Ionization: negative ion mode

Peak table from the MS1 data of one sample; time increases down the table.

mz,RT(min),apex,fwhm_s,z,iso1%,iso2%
534.140,5.22,1.2e1,4,-,-,-
134.990,5.22,1.0e1,2,-,-,-
125.874,5.23,7.6e0,3,-,-,-
133.013,5.23,2.3e1,4,-,-,-
663.222,5.23,6.1e0,4,-,-,-
449.157,5.23,4.1e0,3,-,-,-
162.983,5.24,1.3e1,5,-,-,-
112.983,5.25,7.2e0,3,-,-,-
121.028,5.26,1.6e1,3,-,-,-
536.310,5.26,1.1e1,3,-,-,-
428.113,5.26,6.2e0,4,-,-,-
385.148,5.27,3.1e1,3,-,-,-
823.296,5.28,1.6e1,3,-,-,-
206.969,5.28,1.5e1,5,-,-,-
599.072,5.28,1.0e1,4,-,-,-
471.120,5.29,6.1e0,3,-,-,-
532.069,5.29,2.4e1,3,-,-,-
134.985,5.29,1.1e1,4,-,-,-
576.991,5.30,2.2e1,3,-,-,-
745.301,5.31,3.5e1,6,-,-,-
183.016,5.31,2.2e1,5,-,-,-
115.919,5.31,1.8e1,14,-,-,-
145.931,5.31,8.1e0,5,-,-,-
715.269,5.32,7.7e0,3,-,-,-
781.285,5.33,2.5e1,4,-,-,-
760.231,5.33,1.7e1,6,-,-,-
678.133,5.34,2.3e1,10,-,-,-
753.200,5.34,6.1e0,4,-,-,-
823.313,5.34,2.2e1,4,-,-,-
102.947,5.34,2.2e1,6,-,-,-
427.096,5.34,1.8e1,7,-,-,-
797.289,5.35,2.9e1,4,-,-,-
514.094,5.35,1.4e1,3,-,-,-
558.224,5.36,1.8e1,5,-,-,-
577.292,5.36,5.1e0,6,-,-,-
759.247,5.37,3.5e1,6,-,-,-
416.192,5.37,7.1e0,3,-,-,-
125.873,5.38,5.1e0,4,-,-,-
757.218,5.39,7.4e0,4,-,-,-
183.016,5.40,2.2e1,7,-,-,-
536.318,5.40,7.1e0,5,-,-,-
118.992,5.40,7.1e0,4,-,-,-
179.107,5.40,3.1e1,7,-,-,-
799.199,5.40,2.0e1,5,-,-,-
775.280,5.40,7.1e0,4,-,-,-
385.149,5.41,3.5e1,6,-,-,-
484.063,5.41,2.7e1,4,-,-,-
102.950,5.42,1.8e1,5,-,-,-
730.046,5.42,1.7e1,5,-,-,-
135.114,5.42,1.1e1,5,-,-,-
100.931,5.42,9.1e0,2,-,-,-
439.056,5.42,9.1e0,4,-,-,-
145.930,5.42,6.1e0,4,-,-,-
101.942,5.42,5.1e0,3,-,-,-
103.921,5.43,1.4e1,18,-,-,-
127.866,5.43,1.0e1,9,-,-,-
841.298,5.43,6.1e0,4,-,-,-
218.869,5.43,5.1e0,4,-,-,-
758.240,5.43,3.0e0,6,-,-,-
215.027,5.44,2.4e1,5,-,-,-
537.327,5.44,1.6e1,5,-,-,-
417.159,5.44,1.5e1,4,-,-,-
103.915,5.44,7.5e0,4,-,-,-
173.872,5.45,8.1e0,4,-,-,-
138.013,5.45,3.0e0,6,-,-,-
536.294,5.46,7.1e0,5,-,-,-
133.014,5.47,1.1e1,4,-,-,-
791.296,5.47,7.1e0,3,-,-,-
681.359,5.48,2.5e1,4,-,-,-
759.242,5.49,2.7e1,2,-,-,-
223.060,5.49,1.3e1,3,-,-,-
537.319,5.49,1.0e1,3,-,-,-
134.982,5.49,1.0e1,3,-,-,-
599.228,5.49,8.1e0,8,-,-,-
146.932,5.49,7.1e0,4,-,-,-
760.227,5.50,1.2e1,5,-,-,-
352.843,5.50,4.9e0,5,-,-,-
519.308,5.51,1.3e1,4,-,-,-
779.309,5.51,7.1e0,7,-,-,-
170.870,5.52,6.1e0,3,-,-,-
647.270,5.52,4.1e0,4,-,-,-
206.975,5.53,1.9e1,6,-,-,-
117.929,5.53,1.4e1,5,-,-,-
730.037,5.53,1.0e1,5,-,-,-
543.154,5.54,1.3e1,3,-,-,-
519.300,5.55,8.1e0,5,-,-,-
125.869,5.56,7.1e0,4,-,-,-
123.902,5.56,6.6e0,9,-,-,-
118.995,5.56,8.3e0,4,-,-,-
199.861,5.56,3.0e0,3,-,-,-
535.300,5.57,3.1e1,6,-,-,-
146.934,5.57,1.7e1,3,-,-,-
127.867,5.57,8.1e0,4,-,-,-
923.242,5.57,3.0e0,5,-,-,-
223.058,5.59,8.0e0,3,-,-,-
112.985,5.59,6.5e0,4,-,-,-
125.874,5.60,1.1e1,6,-,-,-
117.933,5.61,9.1e0,5,-,-,-
817.258,5.61,4.1e0,7,-,-,-
757.219,5.62,1.8e1,2,-,-,-
103.924,5.62,1.1e1,5,-,-,-
218.876,5.62,8.1e0,4,-,-,-
146.941,5.62,1.9e1,4,-,-,-
115.921,5.64,1.3e1,11,-,-,-
100.927,5.64,4.1e0,3,-,-,-
387.165,5.65,2.8e1,7,-,-,-
122.890,5.66,4.1e0,6,-,-,-
723.391,5.67,5.1e0,3,-,-,-
162.984,5.67,2.0e1,6,-,-,-
133.013,5.67,1.1e1,9,-,-,-
388.152,5.67,6.6e0,5,-,-,-
160.841,5.67,5.1e0,5,-,-,-
145.934,5.68,1.0e1,4,-,-,-
641.038,5.68,4.1e0,3,-,-,-
745.271,5.69,2.8e1,6,-,-,-
144.920,5.69,9.4e0,5,-,-,-
181.118,5.70,2.3e1,4,-,-,-
206.975,5.70,1.8e1,3,-,-,-
494.103,5.70,1.3e1,4,-,-,-
427.152,5.71,2.5e1,7,-,-,-
103.919,5.71,1.5e1,7,-,-,-
190.928,5.71,6.1e0,3,-,-,-
441.075,5.72,1.1e1,5,-,-,-
521.328,5.73,3.1e1,6,-,-,-
776.318,5.73,1.7e1,3,-,-,-
112.986,5.73,1.1e1,7,-,-,-
617.301,5.73,8.1e0,4,-,-,-
187.859,5.73,5.1e0,5,-,-,-
601.262,5.76,1.3e1,4,-,-,-
179.110,5.76,9.1e0,4,-,-,-
808.297,5.77,2.8e1,6,-,-,-
779.304,5.77,2.2e1,6,-,-,-
708.104,5.78,8.7e0,3,-,-,-
726.063,5.78,1.2e1,4,-,-,-
691.085,5.79,2.4e1,5,-,-,-
615.197,5.79,5.1e0,3,-,-,-
561.318,5.80,1.1e1,5,-,-,-
678.127,5.81,9.1e0,5,-,-,-
758.215,5.83,5.1e0,5,-,-,-
146.941,5.84,1.4e1,5,-,-,-
575.308,5.84,4.1e0,4,-,-,-
757.228,5.85,1.4e1,5,-,-,-
103.916,5.85,1.1e1,9,-,-,-
101.937,5.85,7.2e0,3,-,-,-
765.404,5.85,4.1e0,3,-,-,-
162.984,5.86,1.6e1,6,-,-,-
112.983,5.86,7.1e0,7,-,-,-
805.248,5.86,3.0e0,3,-,-,-
546.094,5.88,1.2e1,4,-,-,-
524.051,5.88,6.1e0,3,-,-,-
125.871,5.89,1.6e1,9,-,-,-
117.926,5.89,1.2e1,9,-,-,-
133.010,5.89,5.1e0,3,-,-,-
162.890,5.89,3.0e0,5,-,-,-
758.277,5.89,3.0e0,5,-,-,-
100.933,5.90,1.3e1,5,-,-,-
678.114,5.90,1.0e1,4,-,-,-
218.863,5.90,8.1e0,4,-,-,-
555.110,5.90,8.1e0,6,-,-,-
853.299,5.90,8.0e0,4,-,-,-
523.350,5.92,1.8e1,4,-,-,-
115.920,5.92,1.7e1,9,-,-,-
117.930,5.93,1.3e1,14,-,-,-
127.872,5.93,9.1e0,6,-,-,-
520.306,5.94,1.3e1,4,-,-,-
178.977,5.94,8.8e0,7,-,-,-
535.304,5.94,8.1e0,4,-,-,-
809.373,5.94,8.1e0,5,-,-,-
173.869,5.94,7.1e0,9,-,-,-
125.902,5.94,5.1e0,7,-,-,-
645.234,5.94,6.1e0,3,-,-,-
523.345,5.95,1.4e1,4,-,-,-
430.111,5.98,3.3e1,3,-,-,-
661.249,5.99,1.3e1,5,-,-,-
557.049,5.99,1.0e1,7,-,-,-
223.059,5.99,9.1e0,7,-,-,-
556.053,6.00,2.8e1,4,-,-,-
518.080,6.00,2.2e1,3,-,-,-
474.084,6.00,1.8e1,6,-,-,-
571.021,6.00,1.6e1,3,-,-,-
1006.125,6.00,3.7e1,5,-,-,-
578.022,6.00,3.0e1,4,1,40,-
969.204,6.00,2.7e1,4,-,-,-
544.082,6.00,2.4e1,4,-,-,-
975.216,6.00,2.3e1,6,-,-,-
1008.131,6.00,1.7e1,4,-,-,-
478.699,6.00,9.8e0,4,-,-,-
1015.312,6.00,4.1e0,4,-,-,-
336.036,6.01,1.7e1,4,-,-,-
226.877,6.01,1.6e1,6,-,-,-
567.003,6.01,6.1e0,4,-,-,-
115.918,6.02,1.9e1,5,-,-,-
521.333,6.03,2.8e1,4,-,-,-
115.922,6.03,1.9e1,7,-,-,-
993.193,6.03,1.5e1,4,-,-,-
678.144,6.03,7.1e0,3,-,-,-
367.090,6.03,7.1e0,8,-,-,-
1022.136,6.04,2.0e1,4,-,-,-
449.069,6.04,1.1e1,6,-,-,-
956.200,6.05,8.1e0,4,-,-,-
133.010,6.06,7.1e0,7,-,-,-
179.874,6.06,6.4e0,4,-,-,-
162.978,6.07,8.1e0,4,-,-,-
521.331,6.11,2.5e1,5,-,-,-
520.313,6.14,1.5e1,6,-,-,-
565.338,6.14,1.3e1,4,-,-,-
218.863,6.14,8.1e0,3,-,-,-
501.296,6.15,7.1e0,4,-,-,-
144.925,6.15,6.1e0,5,-,-,-
810.374,6.15,3.0e0,4,-,-,-
661.249,6.16,1.4e1,5,-,-,-
100.932,6.17,1.2e1,11,-,-,-
493.086,6.18,1.8e1,5,-,-,-
118.930,6.18,7.6e0,4,-,-,-
389.118,6.19,1.8e1,5,-,-,-
117.923,6.20,1.3e1,4,-,-,-
141.868,6.21,5.1e0,4,-,-,-
620.335,6.21,5.1e0,4,-,-,-
123.903,6.22,8.6e0,5,-,-,-
603.345,6.22,6.1e0,3,-,-,-
677.131,6.26,1.3e1,6,-,-,-
572.223,6.27,9.1e0,9,-,-,-
178.978,6.27,8.8e0,10,-,-,-
183.017,6.27,1.6e1,11,-,-,-
761.290,6.27,3.0e0,6,-,-,-
521.322,6.28,2.2e1,4,1,23,-
134.985,6.28,1.5e1,13,-,-,-
115.920,6.29,2.3e1,15,-,-,-
145.931,6.29,9.1e0,3,-,-,-
607.351,6.29,7.1e0,5,-,-,-
127.870,6.30,1.1e1,12,-,-,-
575.261,6.30,6.1e0,3,-,-,-
134.988,6.31,1.2e1,4,-,-,-
577.330,6.31,9.3e0,5,-,-,-
135.900,6.31,6.1e0,4,-,-,-
641.098,6.32,2.0e1,3,-,-,-
178.975,6.32,9.1e0,6,-,-,-
144.923,6.32,7.8e0,5,-,-,-
160.847,6.32,5.1e0,5,-,-,-
206.975,6.33,2.1e1,8,-,-,-
549.282,6.33,3.0e0,3,-,-,-
102.948,6.33,2.5e1,8,-,-,-
476.116,6.33,1.3e1,4,-,-,-
675.264,6.33,1.1e1,5,-,-,-
133.015,6.33,7.1e0,8,-,-,-
183.013,6.35,1.4e1,8,-,-,-
134.985,6.35,1.1e1,4,-,-,-
173.872,6.35,8.1e0,5,-,-,-
641.114,6.37,3.6e1,6,-,-,-
134.892,6.37,1.0e1,6,-,-,-
112.981,6.37,5.5e0,3,-,-,-
661.300,6.38,7.1e0,4,-,-,-
145.930,6.38,6.3e0,3,-,-,-
118.993,6.38,5.1e0,6,-,-,-
179.105,6.39,2.0e1,5,-,-,-
100.929,6.39,1.2e1,5,-,-,-
187.978,6.39,4.1e0,4,-,-,-
185.032,6.40,1.4e1,6,-,-,-
642.107,6.40,1.1e1,9,-,-,-
610.058,6.40,7.1e0,7,-,-,-
122.888,6.40,6.1e0,3,-,-,-
127.871,6.41,1.3e1,5,-,-,-
102.950,6.42,2.7e1,7,-,-,-
611.152,6.42,1.4e1,7,-,-,-
206.974,6.42,1.4e1,4,-,-,-
393.029,6.42,5.0e0,5,-,-,-
162.893,6.42,4.1e0,5,-,-,-
173.869,6.43,1.1e1,3,-,-,-
135.116,6.43,1.0e1,7,-,-,-
136.899,6.43,5.1e0,6,-,-,-
162.981,6.44,1.3e1,5,-,-,-
145.926,6.44,1.3e1,5,-,-,-
100.930,6.45,1.4e1,9,-,-,-
125.874,6.46,2.0e1,7,-,-,-
117.927,6.46,1.6e1,10,-,-,-
520.325,6.47,6.1e0,4,-,-,-
146.937,6.48,1.6e1,5,-,-,-
623.182,6.48,1.3e1,3,-,-,-
178.975,6.49,9.1e0,4,-,-,-
170.869,6.49,6.1e0,7,-,-,-
137.009,6.49,3.9e1,6,-,-,-
605.342,6.50,1.1e1,3,-,-,-
262.859,6.50,6.9e0,6,-,-,-
587.310,6.50,3.0e0,3,-,-,-
103.917,6.52,1.3e1,5,-,-,-
117.929,6.53,1.6e1,5,-,-,-
162.984,6.53,1.3e1,4,-,-,-
610.088,6.54,6.1e0,6,-,-,-
563.342,6.55,7.1e0,4,-,-,-
603.333,6.56,1.7e1,6,-,-,-
472.184,6.56,7.1e0,3,-,-,-
172.828,6.56,7.1e0,9,-,-,-
135.899,6.56,6.3e0,4,-,-,-
543.318,6.56,5.1e0,3,-,-,-
103.920,6.57,1.3e1,5,-,-,-
112.983,6.57,6.1e0,4,-,-,-
178.861,6.57,5.1e0,5,-,-,-
170.832,6.57,3.4e0,5,-,-,-
605.360,6.58,1.2e1,7,-,-,-
183.012,6.59,1.8e1,4,-,-,-
100.945,6.60,8.1e0,4,-,-,-
218.866,6.60,7.1e0,5,-,-,-
521.325,6.60,7.1e0,5,-,-,-
884.416,6.60,5.1e0,4,-,-,-
228.162,6.61,5.1e0,7,-,-,-
117.927,6.63,1.6e1,5,-,-,-
101.936,6.63,5.1e0,4,-,-,-
146.937,6.64,1.4e1,4,-,-,-
178.975,6.65,1.4e1,4,-,-,-
162.982,6.65,1.1e1,6,-,-,-
179.101,6.65,5.1e0,5,-,-,-
134.988,6.66,1.4e1,4,-,-,-
160.841,6.66,8.1e0,3,-,-,-
172.866,6.66,7.1e0,6,-,-,-
103.916,6.69,1.1e1,8,-,-,-
134.894,6.70,1.0e1,5,-,-,-
535.080,6.70,9.1e0,3,-,-,-
178.978,6.70,9.1e0,4,-,-,-
179.107,6.71,7.1e0,5,-,-,-
145.922,6.72,1.6e1,4,-,-,-
117.931,6.72,1.4e1,5,-,-,-
162.986,6.72,1.0e1,4,-,-,-
114.931,6.72,6.1e0,7,-,-,-
125.870,6.73,2.0e1,6,-,-,-
125.930,6.75,5.0e0,7,-,-,-
176.845,6.75,3.0e0,3,-,-,-
169.872,6.77,5.1e0,6,-,-,-
445.127,6.78,2.7e1,5,-,-,-
122.891,6.78,9.0e0,4,-,-,-
101.941,6.78,6.1e0,4,-,-,-
170.839,6.78,5.2e0,3,-,-,-
125.873,6.79,2.5e1,13,-,-,-
127.867,6.79,1.4e1,3,-,-,-
190.925,6.79,7.1e0,4,-,-,-
178.976,6.80,1.0e1,3,-,-,-
162.834,6.80,8.1e0,3,-,-,-
505.322,6.81,8.1e0,6,-,-,-
100.934,6.82,1.2e1,6,-,-,-
925.392,6.82,4.1e0,4,-,-,-
125.926,6.83,5.1e0,6,-,-,-
174.872,6.84,1.2e1,7,-,-,-
123.897,6.84,6.1e0,5,-,-,-
543.302,6.84,6.1e0,5,-,-,-
563.319,6.84,6.1e0,5,-,-,-
187.841,6.86,3.0e0,6,-,-,-
125.871,6.88,2.2e1,4,-,-,-
103.914,6.88,1.0e1,5,-,-,-
791.274,6.88,4.1e0,4,-,-,-
127.868,6.88,1.5e1,4,-,-,-
162.840,6.88,1.1e1,5,-,-,-
205.845,6.88,6.1e0,3,-,-,-
479.249,6.88,6.1e0,5,-,-,-
100.931,6.89,2.1e1,13,-,-,-
180.874,6.89,7.1e0,3,-,-,-
170.836,6.90,6.1e0,3,-,-,-
145.930,6.92,1.1e1,4,-,-,-
115.919,6.93,3.7e1,8,-,-,-
102.947,6.93,2.2e1,16,-,-,-
162.981,6.93,1.5e1,6,-,-,-
445.138,6.93,1.2e1,4,-,-,-
125.877,6.94,2.2e1,4,-,-,-
206.969,6.94,1.6e1,6,-,-,-
114.940,6.95,9.5e0,5,-,-,-
617.270,6.97,4.1e0,4,-,-,-
183.009,6.99,1.5e1,5,-,-,-
218.863,6.99,9.8e0,4,-,-,-
207.836,6.99,8.1e0,4,-,-,-
159.865,6.99,5.0e0,4,-,-,-
103.922,6.99,1.3e1,3,-,-,-
178.983,6.99,1.2e1,6,-,-,-
141.867,7.00,1.0e1,4,-,-,-
152.905,7.00,6.1e0,8,-,-,-
157.864,7.01,6.1e0,6,-,-,-
125.873,7.02,2.5e1,5,-,-,-
118.990,7.02,8.1e0,2,-,-,-
112.986,7.03,9.1e0,9,-,-,-
207.846,7.04,7.9e0,3,-,-,-
217.859,7.05,1.1e1,3,-,-,-
145.930,7.06,1.4e1,4,-,-,-
127.869,7.06,1.3e1,6,-,-,-
172.878,7.06,6.1e0,4,-,-,-
100.931,7.08,1.3e1,3,-,-,-
146.939,7.09,1.5e1,5,-,-,-
162.836,7.10,1.1e1,4,-,-,-
118.991,7.10,7.7e0,4,-,-,-
141.867,7.10,6.1e0,2,-,-,-
125.873,7.11,2.4e1,6,-,-,-
206.967,7.11,2.2e1,8,-,-,-
117.930,7.12,1.5e1,5,-,-,-
217.855,7.12,9.8e0,5,-,-,-
100.933,7.13,1.2e1,3,-,-,-
123.900,7.13,9.1e0,8,-,-,-
134.889,7.14,1.4e1,7,-,-,-
183.018,7.15,1.5e1,4,-,-,-
127.869,7.16,1.4e1,6,-,-,-
173.869,7.17,1.2e1,4,-,-,-
187.853,7.17,6.1e0,4,-,-,-
673.211,7.17,2.0e0,4,-,-,-
143.860,7.18,5.3e0,5,-,-,-
112.988,7.18,4.7e0,3,-,-,-
